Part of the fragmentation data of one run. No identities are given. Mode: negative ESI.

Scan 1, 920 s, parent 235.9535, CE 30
| m/z | rel. int. |
|---|---|
| 61.9873 | 100 |
| 217.9093 | 4 |

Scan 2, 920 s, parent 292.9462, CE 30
| m/z | rel. int. |
|---|---|
| 232.9247 | 16 |
| 274.8812 | 100 |

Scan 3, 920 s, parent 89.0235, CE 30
| m/z | rel. int. |
|---|---|
| 60.9920 | 1 |
| 71.0129 | 3 |
| 87.0077 | 2 |
| 89.0235 | 100 |

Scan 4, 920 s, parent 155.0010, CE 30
| m/z | rel. int. |
|---|---|
| 59.0129 | 100 |
| 136.9361 | 4 |

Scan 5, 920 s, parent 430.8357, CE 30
| m/z | rel. int. |
|---|---|
| 412.8255 | 100 |

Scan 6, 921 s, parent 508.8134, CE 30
| m/z | rel. int. |
|---|---|
| 412.8253 | 5 |
| 490.8025 | 45 |
| 508.8132 | 100 |

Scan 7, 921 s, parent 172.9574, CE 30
| m/z | rel. int. |
|---|---|
| 154.9468 | 100 |
| 172.9575 | 13 |

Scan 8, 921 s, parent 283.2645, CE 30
| m/z | rel. int. |
|---|---|
| 201.0252 | 1 |
| 283.2647 | 100 |

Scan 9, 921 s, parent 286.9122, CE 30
| m/z | rel. int. |
|---|---|
| 232.9247 | 100 |

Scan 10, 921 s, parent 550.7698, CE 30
| m/z | rel. int. |
|---|---|
| 80.8974 | 2 |
| 274.8810 | 11 |
| 373.8691 | 2 |
| 374.0776 | 2 |
| 485.8506 | 2 |
| 508.8130 | 3 |
| 532.7590 | 56 |
| 550.7700 | 100 |

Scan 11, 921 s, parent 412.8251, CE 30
| m/z | rel. int. |
|---|---|
| 82.9532 | 2 |
| 412.8255 | 100 |

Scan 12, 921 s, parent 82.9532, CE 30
| m/z | rel. int. |
|---|---|
| 66.9582 | 4 |
| 82.9532 | 100 |

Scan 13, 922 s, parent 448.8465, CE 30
| m/z | rel. int. |
|---|---|
| 412.8255 | 100 |

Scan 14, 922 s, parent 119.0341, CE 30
| m/z | rel. int. |
|---|---|
| 59.0128 | 100 |
| 98.0010 | 86 |
| 113.8736 | 67 |

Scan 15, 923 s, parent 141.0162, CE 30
| m/z | rel. int. |
|---|---|
| 56.4558 | 9 |
| 59.0128 | 100 |
| 60.2842 | 9 |
| 76.3190 | 9 |
| 82.4246 | 9 |
| 87.2075 | 9 |
| 91.3317 | 10 |
| 100.5819 | 11 |
| 108.5178 | 10 |
| 136.7083 | 10 |

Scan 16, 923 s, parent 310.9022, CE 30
| m/z | rel. int. |
|---|---|
| 274.8812 | 100 |
| 292.8918 | 57 |

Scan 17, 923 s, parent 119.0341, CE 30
| m/z | rel. int. |
|---|---|
| 56.7259 | 93 |
| 72.2763 | 89 |
| 73.2806 | 83 |
| 85.7812 | 92 |
| 94.0290 | 95 |
| 96.9650 | 100 |
| 111.4400 | 95 |

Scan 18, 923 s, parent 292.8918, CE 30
| m/z | rel. int. |
|---|---|
| 232.9247 | 15 |
| 274.8812 | 100 |
| 292.8918 | 25 |

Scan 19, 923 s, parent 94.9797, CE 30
| m/z | rel. int. |
|---|---|
| 76.9691 | 100 |
| 94.9797 | 26 |

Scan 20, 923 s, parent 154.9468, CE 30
| m/z | rel. int. |
|---|---|
| 59.0128 | 100 |
| 136.9360 | 4 |
| 154.9467 | 33 |

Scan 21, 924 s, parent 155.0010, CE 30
| m/z | rel. int. |
|---|---|
| 59.0129 | 100 |
| 136.9359 | 4 |

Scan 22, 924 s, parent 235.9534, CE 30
| m/z | rel. int. |
|---|---|
| 61.9873 | 100 |
| 217.9094 | 5 |

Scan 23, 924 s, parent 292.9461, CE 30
| m/z | rel. int. |
|---|---|
| 232.9247 | 15 |
| 274.8812 | 100 |

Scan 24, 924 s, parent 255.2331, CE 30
| m/z | rel. int. |
|---|---|
| 154.9468 | 11 |
| 172.9574 | 10 |
| 176.9289 | 1 |
| 194.9396 | 1 |
| 236.9381 | 1 |
| 255.2332 | 100 |

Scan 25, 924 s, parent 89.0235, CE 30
| m/z | rel. int. |
|---|---|
| 71.0127 | 2 |
| 85.8845 | 1 |
| 87.0078 | 1 |
| 89.0235 | 100 |

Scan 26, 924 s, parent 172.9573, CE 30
| m/z | rel. int. |
|---|---|
| 154.9467 | 100 |
| 172.9574 | 13 |

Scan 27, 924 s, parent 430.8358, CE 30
| m/z | rel. int. |
|---|---|
| 412.8254 | 100 |

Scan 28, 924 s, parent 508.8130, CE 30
| m/z | rel. int. |
|---|---|
| 412.8250 | 4 |
| 490.8028 | 42 |
| 508.8134 | 100 |

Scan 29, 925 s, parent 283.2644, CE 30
| m/z | rel. int. |
|---|---|
| 201.0247 | 1 |
| 283.2644 | 100 |

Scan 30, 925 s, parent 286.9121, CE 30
| m/z | rel. int. |
|---|---|
| 232.9246 | 100 |

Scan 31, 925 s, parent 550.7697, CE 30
| m/z | rel. int. |
|---|---|
| 227.9415 | 2 |
| 274.8812 | 9 |
| 300.0561 | 2 |
| 508.8130 | 3 |
| 532.7590 | 55 |
| 550.7698 | 100 |

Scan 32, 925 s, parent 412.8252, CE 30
| m/z | rel. int. |
|---|---|
| 82.9532 | 2 |
| 370.8688 | 1 |
| 412.8253 | 100 |

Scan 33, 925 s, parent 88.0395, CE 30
| m/z | rel. int. |
|---|---|
| 53.0202 | 1 |
| 84.0215 | 1 |
| 85.9721 | 1 |
| 88.0395 | 100 |

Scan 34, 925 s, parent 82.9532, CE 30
| m/z | rel. int. |
|---|---|
| 66.9582 | 4 |
| 82.9532 | 100 |

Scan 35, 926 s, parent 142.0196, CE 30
| m/z | rel. int. |
|---|---|
| 59.0128 | 100 |
| 60.0161 | 93 |
| 96.0550 | 23 |
| 104.8620 | 20 |

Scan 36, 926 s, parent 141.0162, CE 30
| m/z | rel. int. |
|---|---|
| 52.0098 | 9 |
| 59.0128 | 100 |
| 64.0578 | 9 |
| 72.8942 | 8 |
| 96.9775 | 9 |
| 128.0730 | 9 |

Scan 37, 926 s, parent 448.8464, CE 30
| m/z | rel. int. |
|---|---|
| 412.8254 | 100 |

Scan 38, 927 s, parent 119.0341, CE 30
| m/z | rel. int. |
|---|---|
| 61.9532 | 65 |
| 72.9690 | 66 |
| 85.8790 | 79 |
| 94.0287 | 100 |
| 100.0914 | 90 |

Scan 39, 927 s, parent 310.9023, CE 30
| m/z | rel. int. |
|---|---|
| 274.8813 | 100 |
| 292.8919 | 56 |

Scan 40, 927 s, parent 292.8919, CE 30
| m/z | rel. int. |
|---|---|
| 232.9247 | 16 |
| 274.8813 | 100 |
| 292.8918 | 25 |

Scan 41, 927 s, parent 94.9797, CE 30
| m/z | rel. int. |
|---|---|
| 76.9690 | 100 |
| 94.9797 | 28 |

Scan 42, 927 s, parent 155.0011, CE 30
| m/z | rel. int. |
|---|---|
| 59.0128 | 100 |
| 136.9360 | 4 |

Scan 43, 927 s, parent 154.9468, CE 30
| m/z | rel. int. |
|---|---|
| 59.0128 | 100 |
| 136.9361 | 4 |
| 154.9468 | 36 |

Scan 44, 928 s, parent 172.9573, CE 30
| m/z | rel. int. |
|---|---|
| 154.9467 | 100 |
| 172.9574 | 14 |

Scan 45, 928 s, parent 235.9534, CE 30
| m/z | rel. int. |
|---|---|
| 61.9874 | 100 |
| 217.9096 | 5 |

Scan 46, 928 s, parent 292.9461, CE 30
| m/z | rel. int. |
|---|---|
| 232.9248 | 15 |
| 274.8813 | 100 |

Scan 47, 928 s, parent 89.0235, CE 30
| m/z | rel. int. |
|---|---|
| 53.0665 | 1 |
| 57.0179 | 1 |
| 60.9921 | 1 |
| 71.0129 | 1 |
| 87.0078 | 1 |
| 89.0235 | 100 |

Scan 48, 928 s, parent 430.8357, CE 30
| m/z | rel. int. |
|---|---|
| 412.8253 | 100 |

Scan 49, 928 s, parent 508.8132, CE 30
| m/z | rel. int. |
|---|---|
| 412.8255 | 5 |
| 490.8026 | 44 |
| 508.8132 | 100 |

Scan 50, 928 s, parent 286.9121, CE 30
| m/z | rel. int. |
|---|---|
| 232.9247 | 100 |

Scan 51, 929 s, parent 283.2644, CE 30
| m/z | rel. int. |
|---|---|
| 201.0251 | 1 |
| 283.2645 | 100 |

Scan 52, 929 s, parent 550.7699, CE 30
| m/z | rel. int. |
|---|---|
| 227.9423 | 3 |
| 274.8808 | 14 |
| 508.8149 | 3 |
| 532.7591 | 51 |
| 550.7697 | 100 |

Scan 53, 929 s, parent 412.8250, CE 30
| m/z | rel. int. |
|---|---|
| 82.9532 | 2 |
| 370.8677 | 1 |
| 412.8254 | 100 |

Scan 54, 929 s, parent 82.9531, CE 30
| m/z | rel. int. |
|---|---|
| 66.9582 | 3 |
| 82.9532 | 100 |

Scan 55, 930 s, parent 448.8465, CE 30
| m/z | rel. int. |
|---|---|
| 412.8253 | 100 |

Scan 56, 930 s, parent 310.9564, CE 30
| m/z | rel. int. |
|---|---|
| 274.8811 | 100 |
| 292.8917 | 56 |

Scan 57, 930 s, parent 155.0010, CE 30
| m/z | rel. int. |
|---|---|
| 59.0128 | 100 |
| 136.9361 | 5 |

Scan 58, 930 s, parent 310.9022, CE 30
| m/z | rel. int. |
|---|---|
| 274.8814 | 100 |
| 292.8920 | 58 |

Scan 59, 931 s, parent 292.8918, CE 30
| m/z | rel. int. |
|---|---|
| 232.9248 | 15 |
| 274.8813 | 100 |
| 292.8919 | 26 |

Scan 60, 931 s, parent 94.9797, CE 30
| m/z | rel. int. |
|---|---|
| 76.9691 | 100 |
| 94.9797 | 25 |

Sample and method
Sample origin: Mus musculus
Mass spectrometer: Thermo Q Exactive HF-X Orbitrap
Preparation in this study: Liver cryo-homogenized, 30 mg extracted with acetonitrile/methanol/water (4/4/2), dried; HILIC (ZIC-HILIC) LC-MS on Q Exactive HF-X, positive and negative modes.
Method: HILIC negative mode
Material: Liver
Treatment: fed (control)
Extract: acetonitrile/methanol/water 4/4/2
Genotype: wild type
Study: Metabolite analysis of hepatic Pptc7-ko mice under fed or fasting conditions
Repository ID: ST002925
